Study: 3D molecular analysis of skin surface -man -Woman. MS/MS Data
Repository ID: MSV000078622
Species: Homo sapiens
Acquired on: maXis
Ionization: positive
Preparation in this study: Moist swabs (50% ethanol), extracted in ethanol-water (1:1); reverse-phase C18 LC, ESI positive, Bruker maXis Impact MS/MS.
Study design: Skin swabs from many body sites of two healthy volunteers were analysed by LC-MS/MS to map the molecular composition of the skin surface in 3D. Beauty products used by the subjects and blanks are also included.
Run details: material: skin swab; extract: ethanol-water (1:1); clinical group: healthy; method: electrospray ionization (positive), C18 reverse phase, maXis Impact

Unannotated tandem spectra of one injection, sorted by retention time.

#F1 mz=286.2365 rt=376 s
211.2029 | 100,
157.0113 | 55,
249.2218 | 55,
162.9444 | 54,
251.9754 | 52,
151.9920 | 45,
284.2934 | 44,
155.1340 | 42,
284.1487 | 42,
97.0971 | 41,
183.2096 | 41,
188.0225 | 41,
238.2326 | 41,
103.0719 | 40,
284.2326 | 40,
180.9617 | 39,
220.2139 | 39,
269.0890 | 36

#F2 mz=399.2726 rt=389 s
399.2728 | 100,
233.1210 | 8,
171.1156 | 7,
154.0724 | 6,
397.1967 | 6,
159.0805 | 6,
397.2483 | 6,
295.6868 | 6,
263.1282 | 5,
130.0449 | 5,
271.1497 | 5,
312.2260 | 5,
226.1333 | 5,
288.1415 | 5,
338.3782 | 5,
213.0431 | 5,
302.7442 | 5,
374.3675 | 5

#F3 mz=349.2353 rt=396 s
349.2317 | 100,
136.9405 | 14,
159.1431 | 14,
319.1922 | 14,
275.8727 | 13,
161.0772 | 13,
311.8672 | 12,
271.2412 | 12,
308.2226 | 11,
307.2206 | 11,
277.1634 | 10,
279.9470 | 10,
289.1421 | 9,
328.9298 | 9,
313.9020 | 8,
293.2106 | 8,
347.2475 | 8,
219.0839 | 7

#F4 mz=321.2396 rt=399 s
321.2418 | 100,
319.2237 | 55,
261.1785 | 25,
139.0682 | 17,
301.6818 | 15,
315.3318 | 15,
313.1655 | 13,
185.0052 | 13,
283.1262 | 13,
277.1038 | 13,
209.1969 | 12,
192.1768 | 12,
260.1631 | 11,
168.9774 | 11,
130.8745 | 10,
297.1360 | 10,
280.2401 | 9,
291.1083 | 9

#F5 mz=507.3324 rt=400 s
507.3341 | 100,
505.3100 | 18,
464.2551 | 17,
366.2481 | 15,
468.2948 | 14,
201.1427 | 14,
333.2356 | 13,
118.0645 | 13,
209.1882 | 13,
101.0110 | 12,
152.0458 | 12,
416.0711 | 12,
432.9732 | 12,
297.1669 | 12,
200.7601 | 11,
227.2059 | 11,
228.2121 | 11,
347.1882 | 11

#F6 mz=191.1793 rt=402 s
191.1823 | 100,
149.0058 | 37,
135.1161 | 30,
145.0649 | 28,
175.9580 | 27,
147.9363 | 24,
116.0490 | 7

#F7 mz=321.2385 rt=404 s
281.2172 | 100,
191.1023 | 88,
213.1621 | 88,
125.0906 | 82,
241.2061 | 79,
319.2272 | 75,
277.2132 | 73,
319.1389 | 73,
130.1606 | 70,
167.1400 | 70,
152.9774 | 64,
319.1816 | 64,
231.0959 | 62,
247.0115 | 59,
299.1224 | 46,
100.0273 | 45,
164.1329 | 43,
121.0611 | 38

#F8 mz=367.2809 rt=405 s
367.2839 | 100,
365.1341 | 24,
348.1866 | 14,
279.1319 | 13,
299.9146 | 13,
365.0798 | 12,
365.2434 | 11,
305.2078 | 11,
97.9265 | 10,
125.0951 | 10,
346.2026 | 10,
151.0365 | 9,
237.9285 | 9,
365.2015 | 9,
184.1428 | 9,
283.9775 | 9,
273.8041 | 8,
348.1383 | 8

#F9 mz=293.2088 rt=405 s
293.2065 | 100,
160.1323 | 89,
161.1404 | 68,
151.1147 | 40,
233.1301 | 38,
244.9825 | 38,
265.1822 | 38,
281.7081 | 38,
150.9973 | 37,
149.0058 | 36,
273.2149 | 36,
291.1509 | 35,
153.0833 | 32,
242.7913 | 32,
224.0938 | 27,
209.0790 | 25,
224.1355 | 25,
128.0778 | 24

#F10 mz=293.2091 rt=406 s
160.1324 | 100,
293.2112 | 88,
227.9325 | 23,
239.0995 | 23,
107.0826 | 22,
115.9611 | 21,
185.1271 | 20,
271.1561 | 20,
193.0911 | 19,
261.1945 | 19,
271.0119 | 19,
241.1009 | 18,
111.9499 | 17,
272.1172 | 16,
275.2549 | 16,
253.1455 | 14,
137.9836 | 14,
195.1292 | 14

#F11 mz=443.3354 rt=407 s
443.3289 | 100,
441.2744 | 29,
197.1947 | 23,
337.1746 | 22,
384.1966 | 22,
404.1814 | 22,
373.2360 | 21,
291.2170 | 21,
261.2621 | 20,
425.3211 | 20,
234.8867 | 19,
376.9827 | 19,
427.2672 | 19,
341.2433 | 18,
380.6937 | 18,
343.2168 | 18,
383.1285 | 18,
398.1463 | 18

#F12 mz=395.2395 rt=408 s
395.2418 | 100,
234.1735 | 36,
139.0048 | 33,
277.1933 | 32,
346.1914 | 32,
333.1049 | 30,
141.9559 | 28,
301.9516 | 28,
207.0178 | 26,
393.2814 | 25,
111.1113 | 24,
376.2875 | 24,
135.1161 | 23,
355.1245 | 23,
314.1208 | 22,
379.1770 | 22,
209.0732 | 22,
253.1360 | 22

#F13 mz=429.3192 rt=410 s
429.3194 | 100,
311.2954 | 8,
324.3211 | 4,
369.2990 | 4,
203.2069 | 3,
279.8639 | 3,
415.3692 | 3,
325.3339 | 3,
310.0529 | 3,
243.1542 | 3,
285.2198 | 3,
312.2963 | 3,
311.3235 | 3,
250.2659 | 2,
365.1939 | 2,
391.1922 | 2,
418.0466 | 2,
233.8295 | 2

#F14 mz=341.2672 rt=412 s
341.2667 | 100,
238.1401 | 8,
183.0693 | 8,
265.0717 | 7,
219.1044 | 7,
339.1251 | 7,
105.0268 | 6,
256.1052 | 6,
123.1194 | 6,
143.0001 | 6,
179.1348 | 6,
79.9828 | 6,
131.0043 | 6,
205.1547 | 6,
303.2496 | 6,
323.2692 | 6,
339.2094 | 6,
139.1362 | 5

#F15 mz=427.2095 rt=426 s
427.2090 | 100,
331.2440 | 8,
142.9392 | 8,
235.0117 | 8,
128.0011 | 7,
409.2990 | 6,
277.1866 | 6,
361.2339 | 6,
366.2633 | 6,
234.1156 | 5,
401.2658 | 5,
129.0549 | 5,
379.1885 | 5,
425.3053 | 5,
425.2144 | 5,
280.8402 | 5,
314.1983 | 5,
279.2249 | 5

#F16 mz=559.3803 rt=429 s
559.3798 | 100,
557.3483 | 18,
273.1794 | 15,
203.0763 | 14,
557.3259 | 14,
264.0263 | 12,
305.2181 | 12,
424.4022 | 12,
321.0439 | 11,
131.0408 | 10,
262.1379 | 10,
144.0789 | 10,
279.2016 | 10,
494.1961 | 10,
208.1045 | 9,
329.2380 | 9,
383.1129 | 9,
420.2549 | 9

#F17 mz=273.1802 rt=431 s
230.2192 | 100,
273.1777 | 50,
212.2165 | 20,
229.2153 | 20,
159.0979 | 19,
156.0898 | 17,
192.0003 | 17,
217.0590 | 16,
139.1457 | 16,
230.9200 | 15,
248.2297 | 14,
138.1356 | 13,
158.9599 | 12,
161.1429 | 12,
231.2194 | 12,
102.0620 | 11,
271.1171 | 10,
232.9021 | 5

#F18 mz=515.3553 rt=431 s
515.3557 | 100,
513.3583 | 37,
473.2479 | 10,
192.1216 | 10,
164.1303 | 9,
161.1050 | 9,
341.9349 | 9,
512.3443 | 9,
267.1595 | 9,
229.2143 | 9,
253.1898 | 9,
495.3915 | 8,
124.1197 | 8,
191.1794 | 8,
265.1594 | 8,
324.1539 | 8,
457.3172 | 8,
226.1243 | 8

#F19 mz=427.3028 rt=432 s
427.3006 | 100,
347.3174 | 54,
151.0916 | 37,
348.3104 | 29,
287.9421 | 20,
236.1084 | 17,
424.2688 | 16,
155.1039 | 15,
213.1651 | 15,
258.0040 | 15,
110.9771 | 15,
372.2986 | 15,
385.1648 | 15,
409.2871 | 15,
407.2924 | 14,
305.0513 | 14,
424.2097 | 14,
231.0561 | 13

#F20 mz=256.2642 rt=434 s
256.2631 | 100,
149.1370 | 33,
201.1890 | 33,
219.2012 | 28,
153.1253 | 21,
239.2318 | 20,
186.0517 | 17,
249.0833 | 7

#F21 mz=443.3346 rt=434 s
443.3350 | 100,
347.3133 | 55,
420.2589 | 34,
105.0676 | 30,
111.1196 | 29,
427.2483 | 29,
378.3454 | 28,
407.3324 | 28,
441.3789 | 27,
381.2414 | 27,
341.0227 | 22,
352.8777 | 22,
441.2858 | 22,
171.1337 | 21,
260.0218 | 20,
353.0198 | 20,
441.3455 | 19,
441.7769 | 17

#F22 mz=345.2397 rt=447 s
345.2406 | 100,
255.2397 | 17,
300.1902 | 14,
213.1795 | 13,
128.8288 | 13,
123.1151 | 11,
140.8506 | 11,
343.0692 | 11,
299.2083 | 10,
196.0755 | 9,
289.9515 | 9,
251.8204 | 8,
307.3043 | 8,
149.1297 | 7,
261.9670 | 6,
343.1393 | 5,
215.8525 | 3,
343.4122 | 3

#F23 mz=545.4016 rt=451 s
545.4018 | 100,
283.2605 | 7,
403.8451 | 5,
371.2370 | 5,
498.9723 | 4,
401.3134 | 4,
382.8244 | 4,
377.7596 | 4,
447.3318 | 4,
393.3198 | 4,
207.0290 | 4,
281.1772 | 4,
315.7487 | 4,
507.3787 | 4,
287.2330 | 4,
184.0994 | 4,
221.1419 | 4,
183.0848 | 4

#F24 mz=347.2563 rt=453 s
347.2562 | 100,
345.2442 | 38,
231.0681 | 20,
345.1499 | 17,
327.2822 | 17,
99.1196 | 17,
151.0999 | 17,
345.1144 | 17,
287.1914 | 13,
345.0812 | 13,
344.8742 | 12,
127.1468 | 12,
225.2451 | 11,
269.7714 | 11,
326.6632 | 11,
345.2882 | 11,
228.1758 | 9,
241.8957 | 9

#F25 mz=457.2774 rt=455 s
457.2784 | 100,
283.2586 | 57,
454.7702 | 27,
455.3136 | 23,
187.0549 | 21,
453.0883 | 21,
298.3142 | 19,
424.7963 | 18,
221.1392 | 18,
225.1558 | 18,
455.2811 | 17,
367.0411 | 17,
454.7377 | 17,
95.0818 | 16,
280.7871 | 16,
446.7896 | 16,
388.4059 | 15,
455.3408 | 15

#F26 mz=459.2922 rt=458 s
459.2907 | 100,
457.3464 | 74,
456.4026 | 36,
348.3838 | 27,
380.1663 | 26,
98.0586 | 26,
441.3963 | 26,
221.1689 | 25,
334.2360 | 25,
456.8157 | 24,
299.2466 | 24,
457.2736 | 24,
319.1941 | 23,
227.1642 | 21,
284.2681 | 21,
419.1342 | 21,
320.1855 | 20,
397.2260 | 20

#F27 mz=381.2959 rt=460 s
381.2984 | 100,
339.1575 | 25,
256.1820 | 19,
333.0616 | 17,
379.3396 | 17,
313.2187 | 14,
243.1172 | 13,
334.1558 | 13,
364.1908 | 13,
379.2917 | 13,
351.6678 | 12,
325.1690 | 12,
338.1718 | 12,
340.1648 | 12,
321.1655 | 11,
341.1812 | 11,
88.1169 | 11,
316.8466 | 10

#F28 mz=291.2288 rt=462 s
160.1309 | 100,
273.2127 | 52,
161.1328 | 35,
252.1458 | 34,
274.2158 | 34,
146.1143 | 29,
167.0756 | 28,
273.1819 | 26,
289.1341 | 26,
289.0847 | 22,
289.2133 | 21,
289.1505 | 12

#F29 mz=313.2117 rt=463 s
313.2099 | 100,
161.0949 | 30,
163.1552 | 23,
183.1098 | 19,
205.1862 | 17,
125.0995 | 16,
141.1011 | 15,
277.7901 | 15,
128.1566 | 15,
97.0637 | 14,
231.2195 | 14,
311.2455 | 14,
139.1081 | 14,
199.1700 | 14,
118.0753 | 13,
297.2802 | 13,
252.2358 | 12,
149.1273 | 12

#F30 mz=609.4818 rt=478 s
327.2252 | 100,
328.2302 | 43,
605.8398 | 21,
607.3928 | 18,
207.0375 | 16,
423.1566 | 15,
551.4077 | 14,
606.8101 | 14,
265.0426 | 14,
606.8885 | 14,
326.9331 | 13,
219.1428 | 13,
581.3443 | 13,
606.8444 | 13,
327.2715 | 12,
439.3323 | 12,
247.0520 | 12,
172.9951 | 11

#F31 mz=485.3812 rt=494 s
485.3813 | 100,
397.2612 | 17,
482.3605 | 15,
292.7167 | 10,
193.1216 | 9,
288.0872 | 9,
347.1882 | 8,
372.9208 | 8,
447.1512 | 8,
350.3587 | 8,
382.9727 | 8,
357.2693 | 8,
201.0874 | 8,
483.3808 | 8,
483.3502 | 7,
385.2194 | 7,
464.5425 | 7,
316.2301 | 7

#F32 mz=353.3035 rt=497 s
353.3001 | 100,
331.2966 | 40,
202.1443 | 17,
233.0783 | 16,
160.1288 | 16,
313.2959 | 15,
187.0574 | 15,
295.2814 | 13,
314.3182 | 13,
103.0556 | 13,
135.0027 | 13,
219.1815 | 13,
351.2794 | 13,
117.0653 | 12,
260.8858 | 12,
125.0928 | 11,
248.0541 | 11,
289.2538 | 11

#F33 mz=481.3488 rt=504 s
481.3518 | 100,
121.0591 | 16,
397.2619 | 16,
229.1364 | 15,
324.9396 | 15,
399.1761 | 14,
209.1195 | 13,
305.1873 | 13,
129.9883 | 12,
326.0567 | 12,
400.2545 | 12,
184.8919 | 12,
478.2756 | 12,
365.1906 | 12,
439.0997 | 11,
411.3154 | 11,
256.8197 | 11,
341.2366 | 10

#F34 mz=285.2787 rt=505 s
285.2794 | 100,
169.1532 | 40,
226.1275 | 34,
103.0719 | 30,
215.0524 | 30,
139.1106 | 29,
145.1202 | 26,
217.0944 | 26,
244.2388 | 26,
156.9216 | 26,
283.1533 | 26,
145.1681 | 16

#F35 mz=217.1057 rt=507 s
217.1047 | 100,
213.0751 | 4,
146.0085 | 4,
164.8349 | 4,
146.1264 | 1

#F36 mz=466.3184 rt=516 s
466.3189 | 100,
450.8411 | 11,
235.1124 | 11,
219.0898 | 10,
112.0531 | 9,
331.0774 | 9,
455.8159 | 8,
463.2608 | 8,
463.7664 | 8,
140.1429 | 8,
209.1566 | 7,
418.1685 | 7,
113.0603 | 7,
426.3067 | 7,
462.5671 | 7,
321.1223 | 7,
338.0962 | 7,
270.9725 | 6

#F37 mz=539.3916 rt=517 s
539.3922 | 100,
520.4714 | 19,
266.2484 | 17,
270.9771 | 11,
411.3389 | 11,
524.2703 | 11,
227.1969 | 10,
248.2246 | 10,
406.0240 | 10,
520.1044 | 10,
337.9718 | 9,
240.2426 | 9,
337.0759 | 9,
537.3638 | 9,
537.5227 | 9,
263.2443 | 8,
263.8808 | 8,
280.2635 | 8

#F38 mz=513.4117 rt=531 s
513.4116 | 100,
309.9899 | 9,
511.3025 | 5,
494.3734 | 4,
306.9418 | 4,
510.3334 | 4,
135.0005 | 3,
459.0086 | 3,
511.8182 | 3,
261.2043 | 3,
270.9825 | 3,
244.9234 | 3,
215.1106 | 3,
334.0283 | 3,
381.2883 | 3,
496.4687 | 3,
492.4591 | 3,
436.3344 | 3

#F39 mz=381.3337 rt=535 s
381.3338 | 100,
315.0074 | 9,
283.2704 | 9,
343.1396 | 9,
379.2120 | 7,
338.3416 | 7,
291.9003 | 6,
362.1880 | 6,
107.9681 | 5,
261.2494 | 4,
145.8715 | 4,
379.2624 | 4,
378.0077 | 3,
377.9109 | 2

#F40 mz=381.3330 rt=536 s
381.3323 | 100,
254.7759 | 31,
134.9982 | 29,
265.1693 | 27,
315.0061 | 26,
176.0689 | 25,
379.3477 | 23,
311.3440 | 22,
339.2025 | 22,
127.9584 | 20,
226.9541 | 20,
219.8625 | 19,
338.9569 | 18,
299.2017 | 17,
219.9481 | 14,
149.1176 | 3

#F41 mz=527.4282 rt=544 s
527.4268 | 100,
525.2864 | 23,
175.0984 | 6,
515.8107 | 5,
525.3370 | 5,
413.1373 | 5,
165.1621 | 5,
478.5362 | 5,
524.2614 | 5,
524.3936 | 5,
101.9856 | 4,
197.9725 | 4,
211.2429 | 4,
332.9489 | 4,
339.0302 | 4,
510.3918 | 4,
236.2308 | 4,
286.9467 | 4

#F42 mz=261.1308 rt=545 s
261.1320 | 100,
259.0761 | 18,
259.1112 | 12,
219.1194 | 12,
199.1336 | 11,
193.1936 | 9,
248.1326 | 8,
199.0914 | 7,
259.1227 | 7,
158.1104 | 6,
199.1589 | 3

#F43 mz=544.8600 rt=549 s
135.0021 | 100,
544.8600 | 86,
542.6338 | 79,
542.3376 | 74,
314.9998 | 71,
542.8420 | 64,
272.9978 | 62,
513.8688 | 62,
270.9774 | 60,
343.2276 | 57,
378.1546 | 55,
381.3038 | 52,
447.3786 | 52,
474.9436 | 52,
339.9579 | 51,
362.9307 | 51,
543.3318 | 51,
497.3825 | 49

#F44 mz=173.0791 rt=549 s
173.0782 | 100,
126.1346 | 17,
121.1466 | 11,
158.0929 | 10,
158.9700 | 10,
93.8746 | 7

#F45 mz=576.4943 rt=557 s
576.4938 | 100,
315.0082 | 14,
573.4146 | 13,
573.3335 | 11,
157.9975 | 10,
188.9182 | 9,
135.0048 | 9,
213.1123 | 8,
371.1620 | 8,
409.3386 | 8,
321.2751 | 7,
100.9509 | 7,
574.4396 | 7,
338.9561 | 6,
573.3716 | 6,
574.3299 | 6,
387.2330 | 6,
462.5278 | 6

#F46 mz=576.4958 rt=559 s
576.4877 | 100,
126.0246 | 25,
573.3327 | 25,
314.9986 | 24,
361.8042 | 22,
440.9511 | 21,
237.1638 | 20,
267.9465 | 20,
288.0762 | 20,
551.7847 | 20,
359.0346 | 20,
574.3846 | 18,
518.8372 | 17,
441.1309 | 17,
573.3804 | 17,
573.8666 | 17,
396.3560 | 16,
573.4661 | 16

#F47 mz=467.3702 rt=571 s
467.3711 | 100,
464.3165 | 5,
266.9675 | 4,
315.0175 | 4,
465.3769 | 4,
268.2731 | 4,
352.1564 | 4,
426.4997 | 4,
465.2296 | 4,
251.0566 | 3,
261.1333 | 3,
265.9604 | 3,
271.9759 | 3,
444.8896 | 3,
465.1645 | 3,
413.7966 | 3,
311.2313 | 3,
385.1841 | 3

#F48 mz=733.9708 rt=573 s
733.9751 | 100,
732.2318 | 19,
730.6294 | 11,
731.9624 | 10,
283.2703 | 10,
709.8355 | 10,
696.7683 | 9,
731.4861 | 9,
690.7347 | 9,
731.8564 | 8,
705.6115 | 8,
223.2633 | 8,
646.3162 | 8,
575.3715 | 8,
227.2030 | 8,
249.9013 | 8,
642.7238 | 7,
714.1913 | 7

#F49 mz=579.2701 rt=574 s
164.9198 | 100,
210.9248 | 17,
151.1490 | 13,
158.9675 | 13,
511.2733 | 12,
157.0960 | 11,
270.9772 | 11,
303.1391 | 10,
126.0966 | 10,
331.9908 | 9,
147.1121 | 9,
454.0121 | 9,
547.2938 | 9,
142.9417 | 9,
205.1094 | 8,
512.2865 | 8,
577.4930 | 8,
364.2172 | 8

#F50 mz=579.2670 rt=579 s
164.9217 | 100,
577.3406 | 38,
210.9289 | 35,
142.9380 | 34,
511.2814 | 33,
226.9453 | 25,
475.5070 | 24,
212.9208 | 24,
512.2870 | 24,
576.4822 | 22,
165.9125 | 21,
576.0024 | 20,
552.3017 | 20,
576.3914 | 19,
156.9865 | 19,
166.9216 | 19,
441.2584 | 19,
577.4410 | 19

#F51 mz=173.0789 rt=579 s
173.0790 | 100,
104.0847 | 13,
171.1548 | 12,
150.9290 | 11,
160.1115 | 11,
144.1054 | 8,
169.0937 | 7

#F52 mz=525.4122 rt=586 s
525.4113 | 100,
97.0636 | 12,
504.9158 | 10,
407.3481 | 10,
523.3815 | 9,
259.0597 | 9,
265.9732 | 9,
523.1812 | 8,
299.3527 | 8,
324.0066 | 8,
388.9113 | 8,
270.9821 | 8,
460.8603 | 8,
354.3969 | 7,
182.1574 | 7,
390.8487 | 6,
523.2768 | 6,
516.5243 | 5

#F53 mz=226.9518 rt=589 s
197.1109 | 100,
158.9625 | 93,
97.0402 | 59,
184.9836 | 52,
210.1306 | 52,
116.9469 | 47,
185.1055 | 44,
198.1097 | 43,
159.9677 | 42,
212.0246 | 40,
225.0929 | 35,
208.1705 | 33

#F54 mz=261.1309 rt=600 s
261.1310 | 100,
259.0763 | 35,
184.0133 | 21,
149.0764 | 19

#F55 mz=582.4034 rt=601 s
582.4043 | 100,
579.6762 | 25,
580.1411 | 22,
450.9852 | 21,
311.2949 | 21,
558.1210 | 20,
417.9207 | 19,
545.2891 | 18,
174.9273 | 17,
243.9402 | 17,
367.3309 | 17,
158.9625 | 17,
269.9973 | 17,
311.9237 | 17,
381.0514 | 17,
106.9448 | 16,
406.0284 | 16,
375.9597 | 16

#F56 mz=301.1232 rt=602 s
242.8100 | 100,
299.3394 | 88,
150.9754 | 87,
301.1235 | 83,
216.9272 | 81,
282.2697 | 71,
293.0031 | 69,
240.2304 | 56,
196.0311 | 54,
298.3486 | 52,
164.0259 | 46,
243.1078 | 44,
246.1834 | 31

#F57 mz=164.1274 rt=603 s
164.1273 | 100,
106.0656 | 55,
162.1290 | 52,
146.1008 | 50,
147.0918 | 46,
102.0519 | 44,
135.0998 | 41,
162.1095 | 40,
122.0881 | 39,
131.0636 | 39,
162.0917 | 39,
120.0973 | 38,
119.0679 | 37,
120.0777 | 36,
119.9578 | 8

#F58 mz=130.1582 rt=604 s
112.0194 | 100,
106.7184 | 98,
90.0347 | 81

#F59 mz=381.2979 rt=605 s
379.2361 | 100,
175.9478 | 88,
226.9516 | 76,
379.3678 | 75,
195.1297 | 71,
259.0831 | 69,
271.1175 | 65,
316.7549 | 33,
190.8910 | 10

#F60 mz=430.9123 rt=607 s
226.9477 | 100,
429.3026 | 37,
429.3736 | 28,
365.1063 | 27,
429.2045 | 27,
354.7682 | 24,
415.2839 | 21,
365.2014 | 20,
240.0667 | 18,
385.9501 | 18

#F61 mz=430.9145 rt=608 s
226.9524 | 100,
158.9626 | 42,
133.9893 | 15,
362.9326 | 15,
296.9814 | 13,
255.9809 | 13,
428.2935 | 13,
363.1009 | 12,
365.1288 | 11,
415.2512 | 11,
429.2736 | 11,
429.2372 | 11,
222.9836 | 10,
321.1863 | 10,
429.1705 | 10,
294.9356 | 10,
177.1081 | 9,
142.8440 | 8
